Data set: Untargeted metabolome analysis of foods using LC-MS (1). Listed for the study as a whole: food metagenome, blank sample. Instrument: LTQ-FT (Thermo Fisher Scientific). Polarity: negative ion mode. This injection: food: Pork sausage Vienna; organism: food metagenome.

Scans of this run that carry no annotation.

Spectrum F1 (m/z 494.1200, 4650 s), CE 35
STRONG, over 20%: 455.2887, 456.2304, 457.3101, 458.2162 | WEAK, up to 20%: 241.0658, 370.2612, 371.3260, 372.3450, 478.1835, 479.2910

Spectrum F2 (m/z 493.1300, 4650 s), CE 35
STRONG, over 20%: 454.2192, 455.2695, 456.2395, 457.2433 | WEAK, up to 20%: 239.1986, 241.2355, 357.2322, 370.3485, 372.4010, 478.3405

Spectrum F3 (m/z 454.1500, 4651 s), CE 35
STRONG, over 20%: 200.8987, 439.1324 | WEAK, up to 20%: 407.2829, 408.3443, 417.2542, 418.2916, 419.3028, 435.4363, 436.3792, 440.1730

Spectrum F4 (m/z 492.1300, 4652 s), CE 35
STRONG, over 20%: 454.2338, 455.2465, 456.1983 | WEAK, up to 20%: 457.1930

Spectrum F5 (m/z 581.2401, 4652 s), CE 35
STRONG, over 20%: 493.3826, 494.3882, 537.2521, 538.3022 | WEAK, up to 20%: 546.0861

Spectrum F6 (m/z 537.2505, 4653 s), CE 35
STRONG, over 20%: 493.3359 | WEAK, up to 20%: 239.2050, 370.3571, 501.1713, 518.3524, 522.2692

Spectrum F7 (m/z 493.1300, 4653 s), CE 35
STRONG, over 20%: 454.2262, 455.2410, 456.2312, 457.3143 | WEAK, up to 20%: 241.2186, 370.3013, 372.2665, 450.3159, 464.3022, 478.3498

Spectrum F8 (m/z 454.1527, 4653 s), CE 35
STRONG, over 20%: 200.7763, 439.1557 | WEAK, up to 20%: 201.9122, 215.9042, 341.2335, 407.3029, 417.2623, 418.2170, 419.3390, 436.3322

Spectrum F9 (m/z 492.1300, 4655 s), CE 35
STRONG, over 20%: 454.2053, 456.2255 | WEAK, up to 20%: 455.2576, 457.1779

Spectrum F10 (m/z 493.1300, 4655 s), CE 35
STRONG, over 20%: 454.2835, 455.3543, 456.2450, 457.2203 | WEAK, up to 20%: 370.3243, 478.3412

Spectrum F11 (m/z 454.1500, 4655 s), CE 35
STRONG, over 20%: 200.8749 | WEAK, up to 20%: 201.8819, 243.0487, 312.8324, 393.2017, 407.3697, 417.3652, 419.2939, 435.3268, 439.2448

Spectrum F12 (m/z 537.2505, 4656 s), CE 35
STRONG, over 20%: 493.3450 | WEAK, up to 20%: 447.2814, 499.0832, 501.0938, 519.4396

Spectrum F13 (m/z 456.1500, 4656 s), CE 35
STRONG, over 20%: 200.8203, 202.9075, 441.2927 | WEAK, up to 20%: 201.9304, 217.8691, 409.3735, 419.2436, 420.2649, 421.3844, 437.3954

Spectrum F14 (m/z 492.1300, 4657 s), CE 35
STRONG, over 20%: 454.2300, 455.4597, 456.2511 | WEAK, up to 20%: 457.2701

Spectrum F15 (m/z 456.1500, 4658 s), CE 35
STRONG, over 20%: 200.7930, 202.8563, 441.2668 | WEAK, up to 20%: 201.7946, 419.3668, 420.3524, 421.3501, 437.2953, 439.1709, 440.4868

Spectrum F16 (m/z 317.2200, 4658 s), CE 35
STRONG, over 20%: 299.2567 | WEAK, up to 20%: 301.2307

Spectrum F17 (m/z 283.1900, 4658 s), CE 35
STRONG, over 20%: 221.2334, 265.2492 | WEAK, up to 20%: 113.0402, 239.1180, 267.0205, 268.1272

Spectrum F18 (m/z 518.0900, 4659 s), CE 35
STRONG, over 20%: 446.2164, 482.2502 | WEAK, up to 20%: 279.2519, 383.6599, 450.3331, 464.2078, 480.1538, 483.2451, 499.2533, 502.5635

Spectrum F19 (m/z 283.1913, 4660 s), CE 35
STRONG, over 20%: 221.1690, 265.2518 | WEAK, up to 20%: 113.0649, 239.1366, 267.2154, 268.1998

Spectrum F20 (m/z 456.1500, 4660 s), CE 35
STRONG, over 20%: 200.8941, 202.7701, 441.3288 | WEAK, up to 20%: 204.0161, 419.2655, 420.1794, 421.2513, 437.1619, 439.3181, 440.2232

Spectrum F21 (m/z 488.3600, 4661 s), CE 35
STRONG, over 20%: 299.2904, 452.2698 | WEAK, up to 20%: 359.2439, 442.1472, 444.4730, 450.1543, 453.3056, 470.1369, 473.1936, 474.2093

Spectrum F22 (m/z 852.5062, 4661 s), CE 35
STRONG, over 20%: 792.5283, 793.4847 | WEAK, up to 20%: 295.7275, 669.5806, 701.7173, 706.4386, 713.3956, 781.3516, 807.9228, 833.8436

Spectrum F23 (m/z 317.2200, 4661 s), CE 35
STRONG, over 20%: 299.3199 | WEAK, up to 20%: 301.1731

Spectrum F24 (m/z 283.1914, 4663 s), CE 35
STRONG, over 20%: 221.1754, 265.2456 | WEAK, up to 20%: 239.1966, 267.1442, 268.1760

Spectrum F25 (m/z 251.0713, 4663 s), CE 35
STRONG, over 20%: 160.8538, 180.0219, 195.1986, 206.9105, 207.9415, 209.1150, 214.9564, 223.1138, 233.1238 | WEAK, up to 20%: 181.1674

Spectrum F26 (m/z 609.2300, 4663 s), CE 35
STRONG, over 20%: 384.3048, 402.3400, 547.2604, 565.3657, 581.4387 | WEAK, up to 20%: 358.2519, 503.3967, 521.4057, 566.4030, 591.4407

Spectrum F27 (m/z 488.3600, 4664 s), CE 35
STRONG, over 20%: 452.1923 | WEAK, up to 20%: 302.9071, 429.0687, 441.9098, 450.1462, 453.2755, 470.2903, 471.0658, 473.1428, 474.3031

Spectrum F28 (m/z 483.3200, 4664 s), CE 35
STRONG, over 20%: 226.1781, 337.2431, 447.1893, 448.2998, 465.3602 | WEAK, up to 20%: 198.1391, 229.1638, 293.2115, 439.1258, 446.4106

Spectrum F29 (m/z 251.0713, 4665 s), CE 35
STRONG, over 20%: 160.8510, 195.1332, 207.0438, 207.9985, 209.2299, 214.8970, 222.0480, 223.1710, 224.2744, 233.0796

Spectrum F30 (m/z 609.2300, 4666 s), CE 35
STRONG, over 20%: 384.2386, 402.2498, 503.3539, 547.2635, 565.3683, 581.3664 | WEAK, up to 20%: 206.1027, 385.3373, 428.3587, 591.3635

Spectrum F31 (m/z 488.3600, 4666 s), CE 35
STRONG, over 20%: 299.2191, 452.2030 | WEAK, up to 20%: 344.3124, 416.1543, 430.8065, 442.3624, 450.3843, 453.2776, 470.0497, 474.0877

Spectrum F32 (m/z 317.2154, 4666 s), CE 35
STRONG, over 20%: 299.2291 | WEAK, up to 20%: 273.2689, 301.3422

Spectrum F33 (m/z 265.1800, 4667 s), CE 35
STRONG, over 20%: 221.1795 | WEAK, up to 20%: 223.1005, 237.0303, 247.0071

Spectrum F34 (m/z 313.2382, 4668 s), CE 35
STRONG, over 20%: 183.0991, 277.2399, 295.1882 | WEAK, up to 20%: 171.0406, 185.1350, 195.1837, 201.1582, 213.1936, 215.1824, 293.3376

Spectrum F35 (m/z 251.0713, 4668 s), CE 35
STRONG, over 20%: 160.9238, 207.1806, 209.1745, 214.9220, 223.1426, 233.0984 | WEAK, up to 20%: 179.1742, 193.1942, 222.0707, 236.2844

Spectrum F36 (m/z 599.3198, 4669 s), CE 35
STRONG, over 20%: 241.0415, 283.3278, 315.0580, 419.2924 | WEAK, up to 20%: 486.1055, 525.4224, 554.2358, 567.3422, 568.1560, 580.8909

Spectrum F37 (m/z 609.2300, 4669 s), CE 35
STRONG, over 20%: 358.0444, 384.2363, 402.2745, 547.3146, 565.2637, 581.3405 | WEAK, up to 20%: 205.9290, 503.3627, 566.2759, 590.9615

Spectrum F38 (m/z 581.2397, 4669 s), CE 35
STRONG, over 20%: 493.4311, 537.3038 | WEAK, up to 20%: 359.2195, 485.2033, 528.4070, 535.4505, 542.9711, 545.4785, 563.2381, 571.9465

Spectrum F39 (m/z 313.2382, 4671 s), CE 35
STRONG, over 20%: 183.1295, 277.2967, 295.2551 | WEAK, up to 20%: 129.0715, 185.0771, 195.0798, 201.1109, 213.1683, 215.1152, 293.3642

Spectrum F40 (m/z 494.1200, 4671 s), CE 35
STRONG, over 20%: 456.2662, 457.2541, 458.2292 | WEAK, up to 20%: 371.2329, 448.1791, 455.2454, 459.1812, 460.2773, 475.4790, 478.4723

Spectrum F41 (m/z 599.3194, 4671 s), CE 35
STRONG, over 20%: 241.0344, 283.3218, 315.1132, 419.4138 | WEAK, up to 20%: 222.9917, 553.1488, 555.2583, 560.6024, 580.4582, 581.2170

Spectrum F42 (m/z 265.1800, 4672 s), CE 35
STRONG, over 20%: 221.1519 | WEAK, up to 20%: 247.0306

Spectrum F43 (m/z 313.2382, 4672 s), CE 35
STRONG, over 20%: 183.0710, 277.2104, 295.3027, 296.2600 | WEAK, up to 20%: 184.0872, 185.0992, 195.1116, 196.1330, 215.1353, 278.3243

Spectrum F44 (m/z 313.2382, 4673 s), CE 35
STRONG, over 20%: 183.0879, 277.3082, 295.3176 | WEAK, up to 20%: 129.0551, 185.1128, 195.1003, 201.0672, 213.1546, 215.1838, 293.3090

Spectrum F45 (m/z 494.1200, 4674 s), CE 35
STRONG, over 20%: 455.3138, 456.2412, 457.2504, 458.1978 | WEAK, up to 20%: 202.9453, 342.1491, 448.2849, 449.6851, 459.1800, 476.4883

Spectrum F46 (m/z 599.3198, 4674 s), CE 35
STRONG, over 20%: 241.0320, 283.2486, 315.2136, 419.2474 | WEAK, up to 20%: 483.9366, 553.3965, 554.4903, 555.4681, 563.0405, 581.5726

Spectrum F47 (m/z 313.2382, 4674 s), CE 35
STRONG, over 20%: 183.0956, 295.2445, 296.2889 | WEAK, up to 20%: 129.0749, 184.2092, 185.1786, 195.1851, 196.1536, 277.2769, 278.2616

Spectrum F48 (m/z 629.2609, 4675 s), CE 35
STRONG, over 20%: 386.2183, 432.3219, 597.2465 | WEAK, up to 20%: 388.2397, 416.2887, 430.1476, 431.2026, 553.3012, 585.3744, 592.2932

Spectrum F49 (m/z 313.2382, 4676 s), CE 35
STRONG, over 20%: 183.0991, 184.1211, 277.3013, 295.2928, 296.2927 | WEAK, up to 20%: 129.0329, 195.1169, 196.1793, 213.2050, 278.2852

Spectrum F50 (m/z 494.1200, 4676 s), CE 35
STRONG, over 20%: 456.2494, 457.2279, 458.2984 | WEAK, up to 20%: 440.5347, 455.1846, 459.5123, 465.2761, 475.5222, 478.3638, 479.2227

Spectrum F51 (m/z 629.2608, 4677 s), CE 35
STRONG, over 20%: 597.3293 | WEAK, up to 20%: 386.2122, 388.4615, 416.2564, 430.2026, 431.2426, 432.2914, 553.3278, 585.2654, 611.1909

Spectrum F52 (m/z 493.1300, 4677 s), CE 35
STRONG, over 20%: 454.1950, 455.3308, 456.2328, 457.2473 | WEAK, up to 20%: 403.4807, 446.8551, 458.3777, 478.3517

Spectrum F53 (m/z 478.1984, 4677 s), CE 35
STRONG, over 20%: 434.3883, 446.3253 | WEAK, up to 20%: 253.1997, 374.1965, 390.1822, 402.2816, 406.3453, 428.1675, 433.7378, 442.1830

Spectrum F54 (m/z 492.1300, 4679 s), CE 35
STRONG, over 20%: 454.2562, 455.2444, 456.2556 | WEAK, up to 20%: 447.4324, 457.2893

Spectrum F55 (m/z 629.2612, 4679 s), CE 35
STRONG, over 20%: 597.3580 | WEAK, up to 20%: 386.3112, 388.1723, 416.2198, 430.2762, 431.3317, 432.2838, 553.1716, 584.4875, 585.2941

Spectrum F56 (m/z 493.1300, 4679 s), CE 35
STRONG, over 20%: 454.2240, 455.2520, 456.2329, 457.1894 | WEAK, up to 20%: 446.3664, 447.2652, 449.3095, 458.2586, 475.4676, 478.4516

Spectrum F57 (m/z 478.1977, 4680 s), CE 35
STRONG, over 20%: 434.3501, 446.2714 | WEAK, up to 20%: 253.1942, 285.1376, 374.1823, 390.2501, 402.3236, 406.3131, 428.3622, 442.1269

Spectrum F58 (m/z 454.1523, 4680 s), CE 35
STRONG, over 20%: 200.8357, 393.4515, 439.1623 | WEAK, up to 20%: 215.8729, 407.4333, 408.3894, 409.4717, 419.3951, 436.2724, 438.2090

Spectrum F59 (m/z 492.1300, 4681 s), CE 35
STRONG, over 20%: 454.2036, 455.4687, 456.2504 | WEAK, up to 20%: 457.2813

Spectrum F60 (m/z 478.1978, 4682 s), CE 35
STRONG, over 20%: 434.2405, 446.2763 | WEAK, up to 20%: 253.1655, 374.2762, 390.3227, 402.2394, 406.3855, 442.2059, 447.2859, 460.4505

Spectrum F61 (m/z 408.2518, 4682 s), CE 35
STRONG, over 20%: 196.0406, 211.2516, 347.2845, 389.3164, 390.4078 | WEAK, up to 20%: 139.9947, 152.9089, 364.2418, 370.3546, 372.0307

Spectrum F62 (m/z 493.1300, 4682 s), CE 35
STRONG, over 20%: 454.2113, 455.3608, 456.2769, 457.2085 | WEAK, up to 20%: 357.3966, 447.1953, 449.4185, 458.2423, 475.3801, 478.3571

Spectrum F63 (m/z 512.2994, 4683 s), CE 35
STRONG, over 20%: 452.3318 | WEAK, up to 20%: 227.1113, 423.3594, 453.2161, 466.0715, 468.2971, 469.3517, 474.1877, 476.2179, 494.2573

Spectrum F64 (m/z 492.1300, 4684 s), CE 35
STRONG, over 20%: 454.2019, 455.4059, 456.2433

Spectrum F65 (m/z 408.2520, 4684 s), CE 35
STRONG, over 20%: 196.0893, 347.2299, 389.3309, 390.3430 | WEAK, up to 20%: 139.9739, 364.2461, 365.3242, 370.1383, 372.1141, 393.0181

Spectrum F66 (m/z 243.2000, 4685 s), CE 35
STRONG, over 20%: 197.2467, 225.1956 | WEAK, up to 20%: 99.0730, 113.0788, 125.0515, 127.0653, 141.0873, 181.1897, 199.1725, 206.9877

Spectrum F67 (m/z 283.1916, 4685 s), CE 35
STRONG, over 20%: 221.1421, 265.1596 | WEAK, up to 20%: 215.1835, 239.1957, 244.9395, 245.7816, 247.7927, 255.1249, 268.1121, 269.1827

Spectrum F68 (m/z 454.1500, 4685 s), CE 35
STRONG, over 20%: 200.8687, 393.2004, 407.2913, 439.3566 | WEAK, up to 20%: 227.2114, 408.3793, 410.2840, 419.3975, 435.3250, 440.4243

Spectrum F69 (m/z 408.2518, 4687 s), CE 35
STRONG, over 20%: 195.9684, 347.2578, 389.3071, 390.3679 | WEAK, up to 20%: 139.8351, 152.9467, 211.1507, 364.2490, 365.2926, 372.2255

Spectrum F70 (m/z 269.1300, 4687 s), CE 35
STRONG, over 20%: 207.2333, 225.2398, 251.2288 | WEAK, up to 20%: 129.0603, 143.1876, 211.1393, 232.8396, 241.1154, 253.0612, 254.1172

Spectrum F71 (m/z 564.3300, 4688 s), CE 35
STRONG, over 20%: 504.3409 | WEAK, up to 20%: 220.0418, 468.2972, 492.3785, 502.2481, 503.4768, 526.5190, 527.7245, 546.2230, 550.2585

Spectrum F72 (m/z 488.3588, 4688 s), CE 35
STRONG, over 20%: 299.2057, 450.2488, 452.2141 | WEAK, up to 20%: 392.2330, 442.2191, 451.1893, 453.2599, 470.2903, 471.2291, 474.4120

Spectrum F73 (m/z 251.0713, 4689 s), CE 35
STRONG, over 20%: 137.0480, 189.1297, 195.1180, 207.2287, 208.0238, 209.1611, 215.0054, 223.1368, 233.2052 | WEAK, up to 20%: 139.1098

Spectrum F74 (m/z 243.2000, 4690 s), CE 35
STRONG, over 20%: 197.1897, 225.1774 | WEAK, up to 20%: 98.9604, 124.9485, 127.0910, 141.0838, 182.9893, 199.2229, 207.0092, 227.0003

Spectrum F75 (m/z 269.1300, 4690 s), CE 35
STRONG, over 20%: 207.2599, 225.1926, 251.1875, 254.0629 | WEAK, up to 20%: 126.9968, 184.8913, 197.0076, 227.2544, 241.1384, 253.2852

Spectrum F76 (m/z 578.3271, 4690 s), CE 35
STRONG, over 20%: 254.1695, 272.2183, 449.2018, 482.3038, 528.3962, 532.2589, 542.0047, 560.3639, 564.3188 | WEAK, up to 20%: 535.3311

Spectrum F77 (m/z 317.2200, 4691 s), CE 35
STRONG, over 20%: 299.2511 | WEAK, up to 20%: 301.2798

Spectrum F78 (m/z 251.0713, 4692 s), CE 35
STRONG, over 20%: 183.0394, 207.1755, 208.1676, 214.9570, 223.1785, 233.0715 | WEAK, up to 20%: 165.9851, 206.0613, 222.2152, 235.1824

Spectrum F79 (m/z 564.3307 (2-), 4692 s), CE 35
STRONG, over 20%: 504.4479 | WEAK, up to 20%: 219.8303, 279.4261, 480.1497, 503.7201, 518.2078, 520.1979, 525.7865, 527.8364, 546.3146

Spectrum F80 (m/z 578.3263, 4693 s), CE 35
STRONG, over 20%: 209.9971, 254.0914, 272.1579, 476.4460, 482.2538, 518.1893, 528.3211, 542.0973, 560.4481 | WEAK, up to 20%: 279.2293

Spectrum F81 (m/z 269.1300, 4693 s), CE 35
STRONG, over 20%: 207.2083, 225.2433, 251.1482 | WEAK, up to 20%: 182.8799, 204.9915, 211.0711, 223.1969, 233.1032, 240.9660, 254.1092

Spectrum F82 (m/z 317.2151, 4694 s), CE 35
STRONG, over 20%: 299.2194 | WEAK, up to 20%: 301.3173

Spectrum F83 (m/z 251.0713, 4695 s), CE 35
STRONG, over 20%: 137.0474, 153.1939, 193.0523, 207.2005, 208.1680, 209.1203, 214.9572, 223.1652, 223.9451, 232.9266

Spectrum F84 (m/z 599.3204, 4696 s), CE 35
STRONG, over 20%: 241.0679, 315.1318, 419.3193, 580.4326 | WEAK, up to 20%: 223.0775, 458.0901, 554.5927, 555.3305, 563.0458, 564.1270

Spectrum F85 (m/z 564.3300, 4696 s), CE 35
STRONG, over 20%: 504.4001 | WEAK, up to 20%: 279.3079, 526.1099, 528.1121, 545.5803, 554.7759

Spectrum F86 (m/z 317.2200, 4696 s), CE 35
STRONG, over 20%: 299.3217 | WEAK, up to 20%: 301.2681

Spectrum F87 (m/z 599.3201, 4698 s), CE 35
STRONG, over 20%: 241.0600, 283.2883, 315.1252, 419.3459 | WEAK, up to 20%: 259.1522, 333.3220, 516.1916, 563.0412, 566.5845, 580.6273

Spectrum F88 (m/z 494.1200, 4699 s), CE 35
STRONG, over 20%: 455.3780, 456.2422, 457.2669, 458.3010 | WEAK, up to 20%: 448.1329, 450.2295, 461.3889, 475.2895, 476.2679, 477.3064

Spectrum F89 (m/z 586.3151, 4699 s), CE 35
STRONG, over 20%: 526.3529 | WEAK, up to 20%: 301.2001, 303.2623, 462.1805, 491.7187, 527.1846, 536.8757, 546.5045, 550.1612, 557.8714

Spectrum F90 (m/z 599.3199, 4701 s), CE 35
STRONG, over 20%: 241.0368, 283.3486, 315.0957, 419.4363 | WEAK, up to 20%: 223.0628, 514.6868, 537.3941, 553.0293, 563.1935, 581.1451

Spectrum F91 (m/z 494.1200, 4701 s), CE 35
STRONG, over 20%: 455.4571, 456.2343, 457.2517, 458.2241 | WEAK, up to 20%: 450.7787, 459.3199, 463.3044, 476.5689, 478.2041, 479.1396

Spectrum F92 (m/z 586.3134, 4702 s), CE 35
STRONG, over 20%: 526.2734 | WEAK, up to 20%: 301.1541, 359.3672, 481.4146, 501.8120, 524.4446, 528.5472, 542.4665, 547.9805, 550.2012

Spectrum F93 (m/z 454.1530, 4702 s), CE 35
STRONG, over 20%: 200.8489, 439.1911 | WEAK, up to 20%: 201.9174, 407.2645, 408.3321, 409.4553, 418.3272, 419.3362, 435.3081, 436.2541

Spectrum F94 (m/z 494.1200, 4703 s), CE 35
STRONG, over 20%: 455.3661, 456.2461, 457.2590, 458.2375 | WEAK, up to 20%: 459.3679, 478.3621, 479.4547

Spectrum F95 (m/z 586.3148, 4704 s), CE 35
STRONG, over 20%: 526.2515 | WEAK, up to 20%: 301.1179, 540.2513, 542.4055, 548.3620, 550.2168, 568.1769, 569.0601

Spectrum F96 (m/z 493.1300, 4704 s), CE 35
STRONG, over 20%: 454.1747, 455.2544, 456.1941, 457.2373 | WEAK, up to 20%: 458.1754, 478.2127

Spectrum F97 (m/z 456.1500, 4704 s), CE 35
STRONG, over 20%: 200.8325, 202.8925, 419.1903, 441.3271 | WEAK, up to 20%: 201.8473, 410.2326, 420.1552, 421.1040, 437.3969, 440.3448

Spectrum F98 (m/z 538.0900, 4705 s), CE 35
STRONG, over 20%: 478.4943, 493.3199, 501.9449 | WEAK, up to 20%: 357.2719, 413.2133, 414.2471, 437.4943, 477.7636, 484.2782, 500.1237

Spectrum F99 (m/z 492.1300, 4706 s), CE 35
STRONG, over 20%: 454.2253, 455.2331, 456.2118 | WEAK, up to 20%: 457.3105

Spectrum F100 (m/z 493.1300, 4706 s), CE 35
STRONG, over 20%: 454.2603, 455.4891, 456.2501, 457.2823

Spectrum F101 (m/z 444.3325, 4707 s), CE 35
STRONG, over 20%: 406.1935, 408.2648 | WEAK, up to 20%: 346.0956, 381.2604, 384.4443, 398.3727, 401.2405, 407.2413, 409.2945, 426.3537

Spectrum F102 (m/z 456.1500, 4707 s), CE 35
STRONG, over 20%: 200.8529, 201.9734, 202.9515, 420.2582 | WEAK, up to 20%: 279.2256, 419.2408, 421.3437, 437.4458, 440.3230, 441.3391

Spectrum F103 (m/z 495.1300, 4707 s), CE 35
STRONG, over 20%: 456.2492, 457.2614, 458.2097, 459.3163 | WEAK, up to 20%: 411.6763, 449.1820, 451.2547, 476.7803, 479.3260, 480.3128

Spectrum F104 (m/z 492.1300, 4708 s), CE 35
STRONG, over 20%: 454.1958, 455.4397, 456.2387

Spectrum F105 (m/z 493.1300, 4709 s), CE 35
STRONG, over 20%: 454.2259, 455.2476, 456.2335, 457.2238 | WEAK, up to 20%: 202.8519, 458.2378, 475.3282

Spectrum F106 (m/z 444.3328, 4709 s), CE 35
STRONG, over 20%: 406.1666, 407.2867, 408.2239 | WEAK, up to 20%: 318.0922, 384.2996, 401.0712, 409.2223, 426.2453, 428.8397, 429.9919

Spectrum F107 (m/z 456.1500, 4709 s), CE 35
STRONG, over 20%: 200.8593, 202.8277, 441.1967 | WEAK, up to 20%: 201.8794, 217.9895, 419.3252, 420.2793, 421.1808, 437.3911, 440.3509

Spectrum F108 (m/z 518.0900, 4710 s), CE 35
STRONG, over 20%: 482.1030 | WEAK, up to 20%: 279.2056, 327.1133, 446.2153, 464.3204, 479.3651, 480.1860, 483.2068, 499.4614, 501.9036

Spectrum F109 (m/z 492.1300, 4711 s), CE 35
STRONG, over 20%: 454.2402, 455.3175, 456.2339 | WEAK, up to 20%: 453.3286

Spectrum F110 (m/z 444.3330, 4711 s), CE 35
STRONG, over 20%: 406.1900, 408.1911 | WEAK, up to 20%: 255.1657, 354.1160, 373.1891, 386.2949, 399.2809, 401.2537, 409.0461, 426.3140

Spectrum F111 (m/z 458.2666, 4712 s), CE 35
STRONG, over 20%: 195.9733, 204.8674, 397.3304, 421.2752, 422.3753, 440.2974, 443.3799 | WEAK, up to 20%: 202.9026, 420.1093, 439.2060

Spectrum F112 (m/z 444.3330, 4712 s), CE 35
STRONG, over 20%: 254.9199, 339.2814, 355.3361, 401.2227, 402.7173, 404.3739, 407.2898, 409.6831, 427.3006, 430.2511

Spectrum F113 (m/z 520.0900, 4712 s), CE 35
STRONG, over 20%: 482.1049, 483.3303, 484.2690 | WEAK, up to 20%: 446.1589, 447.0417, 448.1422, 501.5233, 502.2967, 504.1137, 505.1944

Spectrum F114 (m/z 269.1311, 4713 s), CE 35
STRONG, over 20%: 207.1540, 225.2625, 251.2236, 254.1853 | WEAK, up to 20%: 195.1806, 211.0573, 226.9609, 241.2277, 242.2590, 249.0824

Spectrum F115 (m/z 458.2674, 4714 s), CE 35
STRONG, over 20%: 196.0920, 204.8482, 397.2947, 422.2763, 444.1773 | WEAK, up to 20%: 414.2487, 421.2007, 423.2972, 440.2674, 443.2784

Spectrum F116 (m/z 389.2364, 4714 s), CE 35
STRONG, over 20%: 233.1621, 247.1410, 275.2548, 289.2296, 303.2622, 353.3004, 371.3021, 374.0969 | WEAK, up to 20%: 315.2604, 329.1497

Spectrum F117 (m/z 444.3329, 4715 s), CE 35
STRONG, over 20%: 255.1157, 353.3307, 355.2705, 377.1377, 401.1925, 407.3039, 408.3223, 409.2862, 427.2693, 430.2680

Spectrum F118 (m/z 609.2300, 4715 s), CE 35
STRONG, over 20%: 327.2134, 358.3493, 359.2277, 371.2552, 402.3696, 476.3158, 503.4038, 547.3479, 565.3587 | WEAK, up to 20%: 581.3431
